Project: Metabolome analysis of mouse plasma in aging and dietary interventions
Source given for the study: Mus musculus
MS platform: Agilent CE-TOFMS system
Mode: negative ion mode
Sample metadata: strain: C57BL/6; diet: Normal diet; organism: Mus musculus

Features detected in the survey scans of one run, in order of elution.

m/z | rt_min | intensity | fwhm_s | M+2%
121.239 | 15.09 | 2.1e3 | 5 | -
121.496 | 15.09 | 1.7e3 | 10 | -
92.162 | 15.10 | 5.8e3 | 7 | -
121.162 | 15.10 | 2.5e3 | 7 | -
118.103 | 15.10 | 2.0e3 | 4 | -
61.354 | 15.10 | 1.9e3 | 9 | -
66.000 | 15.10 | 1.6e3 | 46 | -
60.835 | 15.12 | 2.7e3 | 9 | -
118.533 | 15.12 | 1.7e3 | 7 | -
118.857 | 15.12 | 1.6e3 | 5 | -
117.971 | 15.12 | 1.6e3 | 5 | -
60.129 | 15.14 | 8.7e3 | 7 | -
60.184 | 15.14 | 6.6e3 | 3 | -
61.349 | 15.14 | 2.0e3 | 5 | -
121.316 | 15.14 | 2.0e3 | 9 | -
89.027 | 15.15 | 2.4e3 | 7 | -
124.040 | 15.16 | 1.8e3 | 7 | -
121.759 | 15.16 | 1.5e3 | 5 | -
58.833 | 15.17 | 4.3e3 | 4 | -
89.024 | 15.18 | 2.3e3 | 6 | -
58.798 | 15.19 | 4.3e3 | 6 | -
60.166 | 15.20 | 7.0e3 | 9 | -
62.031 | 15.20 | 2.4e3 | 6 | -
61.518 | 15.20 | 1.7e3 | 7 | -
118.983 | 15.20 | 1.6e3 | 7 | -
120.517 | 15.21 | 3.7e3 | 7 | -
124.035 | 15.21 | 1.8e3 | 8 | -
60.600 | 15.22 | 3.5e3 | 3 | -
92.381 | 15.22 | 3.1e3 | 5 | -
60.881 | 15.22 | 2.6e3 | 9 | -
92.526 | 15.22 | 1.9e3 | 4 | -
150.048 | 15.22 | 1.6e3 | 9 | -
121.380 | 15.24 | 1.9e3 | 12 | -
129.053 | 15.25 | 4.9e3 | 12 | -
119.988 | 15.26 | 6.1e3 | 5 | -
61.427 | 15.26 | 1.8e3 | 9 | -
128.036 | 15.27 | 7.5e3 | 11 | -
121.200 | 15.27 | 2.3e3 | 4 | -
62.024 | 15.27 | 2.2e3 | 7 | -
61.568 | 15.27 | 1.7e3 | 7 | -
118.147 | 15.28 | 1.9e3 | 6 | -
61.509 | 15.28 | 1.7e3 | 4 | -
60.117 | 15.29 | 8.5e3 | 5 | -
194.983 | 15.29 | 2.6e3 | 11 | -
118.110 | 15.29 | 1.8e3 | 9 | -
150.044 | 15.29 | 1.5e3 | 10 | -
60.184 | 15.30 | 6.8e3 | 9 | -
120.523 | 15.30 | 3.9e3 | 5 | -
120.562 | 15.30 | 3.5e3 | 8 | -
120.741 | 15.30 | 2.8e3 | 5 | -
61.454 | 15.30 | 1.7e3 | 12 | -
120.408 | 15.31 | 4.3e3 | 7 | -
118.476 | 15.31 | 1.9e3 | 5 | -
121.779 | 15.31 | 1.4e3 | 5 | -
58.687 | 15.32 | 3.9e3 | 8 | -
89.027 | 15.34 | 2.1e3 | 7 | -
61.828 | 15.34 | 1.4e3 | 5 | -
212.001 | 15.36 | 5.1e3 | 11 | -
118.009 | 15.36 | 1.6e3 | 5 | -
61.591 | 15.36 | 1.6e3 | 6 | -
58.704 | 15.37 | 4.4e3 | 7 | -
58.937 | 15.38 | 4.5e3 | 8 | -
58.722 | 15.38 | 4.0e3 | 6 | -
144.990 | 15.38 | 2.6e3 | 11 | -
60.926 | 15.38 | 2.5e3 | 7 | -
118.723 | 15.38 | 1.7e3 | 5 | -
61.276 | 15.39 | 2.0e3 | 5 | -
150.048 | 15.39 | 1.6e3 | 28 | -
131.036 | 15.39 | 1.6e3 | 11 | -
118.907 | 15.39 | 1.5e3 | 5 | -
61.518 | 15.41 | 1.7e3 | 6 | -
60.550 | 15.42 | 3.9e3 | 8 | -
122.036 | 15.42 | 2.5e3 | 5 | -
120.938 | 15.42 | 2.4e3 | 5 | -
118.451 | 15.44 | 1.8e3 | 5 | -
120.984 | 15.46 | 2.3e3 | 3 | -
118.806 | 15.46 | 1.6e3 | 5 | -
65.998 | 15.46 | 1.4e3 | 10 | -
61.934 | 15.46 | 1.4e3 | 7 | -
60.473 | 15.47 | 4.0e3 | 5 | -
61.089 | 15.47 | 3.0e3 | 15 | -
106.025 | 15.47 | 2.1e3 | 10 | -
118.927 | 15.47 | 1.8e3 | 9 | -
60.396 | 15.48 | 4.8e3 | 4 | -
118.210 | 15.48 | 2.1e3 | 11 | -
152.063 | 15.48 | 1.9e3 | 17 | -
96.973 | 15.48 | 1.9e3 | 206 | -
61.345 | 15.49 | 1.9e3 | 6 | -
119.821 | 15.50 | 8.8e3 | 5 | -
60.754 | 15.50 | 2.9e3 | 7 | -
120.830 | 15.50 | 2.7e3 | 9 | -
94.991 | 15.50 | 2.0e3 | 23 | -
61.422 | 15.50 | 1.8e3 | 3 | -
121.573 | 15.51 | 1.6e3 | 3 | -
120.447 | 15.53 | 3.9e3 | 4 | -
137.047 | 15.53 | 2.1e3 | 66 | -
61.691 | 15.53 | 1.5e3 | 9 | -
92.190 | 15.55 | 4.4e3 | 8 | -
58.758 | 15.55 | 4.0e3 | 5 | -
194.989 | 15.55 | 2.9e3 | 5 | -
